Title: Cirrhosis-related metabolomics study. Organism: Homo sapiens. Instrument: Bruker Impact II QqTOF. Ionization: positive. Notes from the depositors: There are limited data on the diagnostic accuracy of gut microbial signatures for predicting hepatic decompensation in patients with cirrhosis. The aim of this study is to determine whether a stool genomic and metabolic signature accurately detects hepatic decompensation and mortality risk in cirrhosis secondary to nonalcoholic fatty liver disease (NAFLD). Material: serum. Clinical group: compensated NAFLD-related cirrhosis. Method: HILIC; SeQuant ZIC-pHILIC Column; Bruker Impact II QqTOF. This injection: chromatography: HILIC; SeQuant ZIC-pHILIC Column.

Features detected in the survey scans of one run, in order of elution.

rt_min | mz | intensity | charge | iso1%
17.43 | 500.999 | 2.7e4 | - | -
17.43 | 829.013 | 1.1e4 | - | -
17.43 | 911.017 | 6.0e3 | - | -
17.43 | 107.001 | 4.4e3 | - | -
17.43 | 597.521 | 3.3e3 | - | -
17.43 | 870.016 | 2.8e3 | 1 | 43
17.48 | 754.019 | 1.1e4 | - | -
17.48 | 918.026 | 7.0e3 | 2 | 58
17.48 | 966.537 | 5.6e3 | 1 | 17
17.48 | 1000.028 | 4.7e3 | - | -
17.48 | 920.362 | 2.5e3 | - | -
17.53 | 515.015 | 3.6e5 | 1 | 12
17.53 | 597.019 | 2.0e5 | 1 | 15
17.53 | 761.026 | 9.7e4 | 1 | 19
17.53 | 925.033 | 2.8e4 | 1 | 25
17.53 | 720.025 | 2.5e4 | 1 | 19
17.53 | 638.021 | 1.7e4 | 2 | 39
17.53 | 884.032 | 1.6e4 | 1 | 23
17.53 | 665.006 | 1.6e4 | 1 | 20
17.53 | 269.024 | 1.2e4 | - | -
17.53 | 836.022 | 1.0e4 | - | -
17.53 | 843.532 | 1.0e4 | 2 | 158
17.53 | 679.525 | 8.1e3 | 1 | 12
17.53 | 884.533 | 8.1e3 | 1 | 16
17.53 | 672.015 | 7.3e3 | 2 | 41
17.53 | 925.534 | 6.8e3 | 2 | 105
17.53 | 795.522 | 5.8e3 | 1 | 9
17.53 | 993.020 | 4.4e3 | 1 | 36
17.53 | 268.983 | 2.7e3 | - | -
17.58 | 269.005 | 1.1e6 | 1 | 6
17.58 | 104.996 | 9.2e5 | 1 | 2
17.58 | 187.001 | 8.1e5 | 1 | 4
17.58 | 433.012 | 3.4e5 | 1 | 11
17.58 | 679.022 | 1.2e5 | 1 | 20
17.58 | 351.008 | 1.2e5 | 1 | 9
17.58 | 843.030 | 6.3e4 | 1 | 25
17.58 | 254.989 | 3.2e4 | 1 | 7
17.58 | 802.029 | 2.6e4 | 1 | 19
17.58 | 747.010 | 1.3e4 | - | -
17.58 | 795.021 | 1.3e4 | 1 | 19
17.58 | 802.530 | 1.2e4 | 1 | 12
17.58 | 761.528 | 1.2e4 | 1 | 12
17.58 | 713.017 | 1.0e4 | 2 | 43
17.58 | 966.035 | 9.8e3 | 1 | 31
17.58 | 877.024 | 8.7e3 | 2 | 53
17.58 | 336.993 | 4.0e3 | - | -
17.58 | 830.015 | 2.7e3 | 1 | 50
17.63 | 720.526 | 1.1e4 | 2 | 46
17.63 | 959.029 | 5.8e3 | 2 | 62
17.63 | 754.520 | 4.9e3 | - | -
17.63 | 836.524 | 4.5e3 | - | -
17.63 | 639.023 | 2.9e3 | - | -
17.63 | 1000.532 | 2.8e3 | - | -
17.68 | 172.985 | 9.9e3 | - | -
17.73 | 81.035 | 1.4e4 | 1 | 5
17.73 | 631.013 | 6.0e3 | 2 | 39
17.73 | 123.007 | 5.5e3 | - | -
17.73 | 502.003 | 4.3e3 | 1 | 29
17.73 | 748.013 | 2.9e3 | - | -
17.73 | 706.009 | 2.6e3 | 2 | 47
17.82 | 788.011 | 3.3e3 | - | -
17.97 | 728.012 | 2.8e3 | - | -
18.02 | 777.001 | 8.2e3 | 1 | 22
18.02 | 859.002 | 4.8e3 | 1 | 38
18.07 | 284.979 | 5.1e4 | 1 | 9
18.07 | 120.971 | 4.5e4 | 1 | 2
18.07 | 202.975 | 3.9e4 | - | -
18.07 | 530.990 | 2.9e4 | 1 | 15
18.07 | 448.986 | 2.6e4 | 1 | 14
18.07 | 612.993 | 1.7e4 | 1 | 17
18.07 | 366.982 | 1.3e4 | 1 | 10
18.07 | 694.996 | 1.2e4 | 1 | 22
18.07 | 762.985 | 3.9e3 | - | -
18.12 | 516.974 | 8.0e3 | 1 | 14
18.12 | 270.963 | 6.0e3 | - | -
18.12 | 434.970 | 5.8e3 | 1 | 12
18.12 | 598.977 | 5.4e3 | 1 | 17
18.12 | 710.970 | 5.3e3 | 1 | 28
18.12 | 792.972 | 3.8e3 | 1 | 28
18.12 | 204.974 | 3.1e3 | - | -
18.12 | 778.959 | 2.7e3 | 1 | 43
18.17 | 546.963 | 1.5e4 | 1 | 14
18.17 | 464.960 | 1.3e4 | 1 | 12
18.17 | 628.967 | 8.3e3 | 1 | 16
18.17 | 382.956 | 6.0e3 | 1 | 13
18.17 | 614.951 | 4.2e3 | 1 | 16
18.17 | 696.956 | 3.4e3 | - | -
18.22 | 300.953 | 1.5e4 | 1 | 9
18.22 | 218.949 | 1.5e4 | - | -
18.22 | 532.948 | 6.7e3 | 1 | 15
18.22 | 644.941 | 4.3e3 | - | -
18.22 | 726.942 | 2.8e3 | 1 | 26
18.27 | 562.937 | 6.4e3 | 1 | 19
18.27 | 548.921 | 4.7e3 | - | -
18.27 | 450.945 | 4.3e3 | - | -
18.27 | 630.925 | 3.4e3 | - | -
18.32 | 136.945 | 6.1e4 | 1 | 3
18.32 | 480.934 | 5.7e3 | - | -
18.32 | 286.937 | 4.0e3 | - | -
18.32 | 466.919 | 3.0e3 | - | -
18.36 | 398.931 | 3.6e3 | - | -
18.41 | 316.927 | 5.1e3 | 1 | 12
18.41 | 234.923 | 3.3e3 | - | -
18.41 | 302.911 | 2.6e3 | - | -
18.56 | 122.929 | 6.2e3 | - | -
20.98 | 118.091 | 3.7e3 | - | -
23.80 | 83.025 | 6.8e3 | - | -
27.48 | 250.184 | 2.9e3 | - | -
28.21 | 228.202 | 7.6e3 | - | -
29.54 | 73.068 | 3.3e3 | - | -
